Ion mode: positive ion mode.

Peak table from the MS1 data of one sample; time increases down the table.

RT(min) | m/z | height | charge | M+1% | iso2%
0.87 | 323.007 | 4.3e1 | - | - | -
0.87 | 752.952 | 1.4e1 | - | - | -
0.88 | 118.086 | 2.9e1 | - | - | -
0.90 | 233.067 | 3.9e1 | - | - | -
0.90 | 300.858 | 2.0e1 | - | - | -
0.90 | 501.042 | 2.6e1 | - | - | -
0.90 | 620.992 | 1.8e1 | - | - | -
0.91 | 173.047 | 2.5e1 | - | - | -
0.91 | 184.073 | 1.5e1 | - | - | -
0.93 | 161.097 | 4.6e1 | - | - | -
0.93 | 106.052 | 3.1e1 | - | - | -
0.93 | 258.118 | 2.5e1 | - | - | -
0.95 | 441.106 | 5.3e1 | - | - | -
0.95 | 109.032 | 5.2e1 | - | - | -
0.95 | 706.196 | 4.7e1 | - | - | -
0.95 | 259.089 | 3.8e1 | - | - | -
0.95 | 652.235 | 3.6e1 | - | - | -
0.95 | 1033.339 | 3.3e1 | - | - | -
0.95 | 462.196 | 2.9e1 | - | - | -
0.96 | 558.096 | 4.7e1 | - | - | -
0.96 | 414.053 | 4.1e1 | - | - | -
0.96 | 526.168 | 3.0e1 | - | - | -
0.96 | 115.041 | 2.2e1 | - | - | -
0.96 | 275.995 | 4.2e1 | - | - | -
0.96 | 384.085 | 4.1e1 | - | - | -
0.96 | 514.135 | 3.6e1 | - | - | -
0.96 | 775.148 | 2.8e1 | - | - | -
0.96 | 673.188 | 2.2e1 | - | - | -
0.97 | 1107.331 | 4.1e1 | - | - | -
0.97 | 1527.393 | 4.1e1 | - | - | -
0.97 | 1185.272 | 3.8e1 | - | - | -
0.97 | 836.127 | 3.0e1 | - | - | -
0.97 | 1123.271 | 2.8e1 | - | - | -
0.97 | 175.124 | 2.4e1 | - | - | -
0.97 | 760.130 | 2.4e1 | - | - | -
0.97 | 354.114 | 2.3e1 | - | - | -
0.98 | 781.163 | 4.9e1 | - | - | -
0.99 | 439.047 | 2.5e1 | - | - | -
0.99 | 1223.229 | 1.6e1 | - | - | -
0.99 | 229.034 | 1.4e1 | - | - | -
1.00 | 248.055 | 3.8e1 | - | - | -
1.00 | 696.050 | 1.1e1 | - | - | -
1.01 | 205.960 | 9.1e0 | - | - | -
1.03 | 439.057 | 1.8e1 | - | - | -
1.04 | 205.953 | 1.1e1 | - | - | -
1.05 | 495.014 | 3.0e1 | - | - | -
1.05 | 178.999 | 1.6e1 | - | - | -
1.05 | 531.056 | 1.5e1 | - | - | -
1.05 | 435.024 | 1.5e1 | - | - | -
1.05 | 128.958 | 1.3e1 | - | - | -
1.07 | 215.024 | 4.1e1 | - | - | -
1.07 | 258.117 | 1.2e1 | - | - | -
1.07 | 368.001 | 1.1e1 | - | - | -
1.09 | 348.077 | 2.3e1 | - | - | -
1.09 | 324.972 | 1.3e1 | - | - | -
1.11 | 277.976 | 3.9e1 | - | - | -
1.11 | 543.128 | 1.8e1 | - | - | -
1.11 | 367.108 | 1.5e1 | - | - | -
1.11 | 286.925 | 1.4e1 | - | - | -
1.12 | 148.069 | 2.9e1 | - | - | -
1.12 | 322.975 | 2.3e1 | - | - | -
1.12 | 321.967 | 2.1e1 | - | - | -
1.12 | 324.014 | 1.5e1 | - | - | -
1.13 | 128.038 | 1.0e1 | - | - | -
1.14 | 139.048 | 1.2e1 | - | - | -
1.16 | 130.972 | 1.8e1 | - | - | -
1.16 | 363.018 | 1.7e1 | - | - | -
1.18 | 111.032 | 9.2e0 | - | - | -
1.20 | 215.017 | 1.5e1 | - | - | -
1.21 | 114.976 | 9.1e0 | - | - | -
1.22 | 495.027 | 1.7e1 | - | - | -
1.23 | 128.956 | 2.3e1 | - | - | -
1.23 | 113.967 | 2.2e1 | - | - | -
1.23 | 174.078 | 9.1e0 | - | - | -
1.26 | 158.967 | 3.1e1 | - | - | -
1.26 | 139.032 | 9.1e0 | - | - | -
1.28 | 460.209 | 4.7e1 | 1 | 24 | -
1.28 | 118.945 | 9.1e0 | - | - | -
1.29 | 189.042 | 1.2e1 | - | - | -
1.30 | 263.101 | 1.8e1 | - | - | -
1.30 | 459.213 | 9.2e0 | - | - | -
1.31 | 217.134 | 4.5e1 | - | - | -
1.31 | 161.095 | 2.3e1 | - | - | -
1.31 | 116.073 | 9.8e0 | - | - | -
1.33 | 157.019 | 2.1e1 | - | - | -
1.36 | 125.025 | 1.3e1 | - | - | -
1.37 | 104.111 | 2.1e1 | - | - | -
1.37 | 117.938 | 1.2e1 | - | - | -
1.37 | 203.055 | 1.1e1 | - | - | -
1.38 | 158.966 | 3.0e1 | - | - | -
1.38 | 102.058 | 2.7e1 | - | - | -
1.39 | 134.045 | 1.4e1 | - | - | -
1.39 | 263.021 | 1.2e1 | - | - | -
1.40 | 139.029 | 1.3e1 | - | - | -
1.40 | 143.965 | 1.2e1 | - | - | -
1.40 | 277.040 | 1.3e1 | - | - | -
1.41 | 104.056 | 2.6e1 | - | - | -
1.42 | 141.964 | 3.7e1 | - | - | -
1.42 | 123.060 | 2.3e1 | - | - | -
1.43 | 133.035 | 5.4e1 | - | - | -
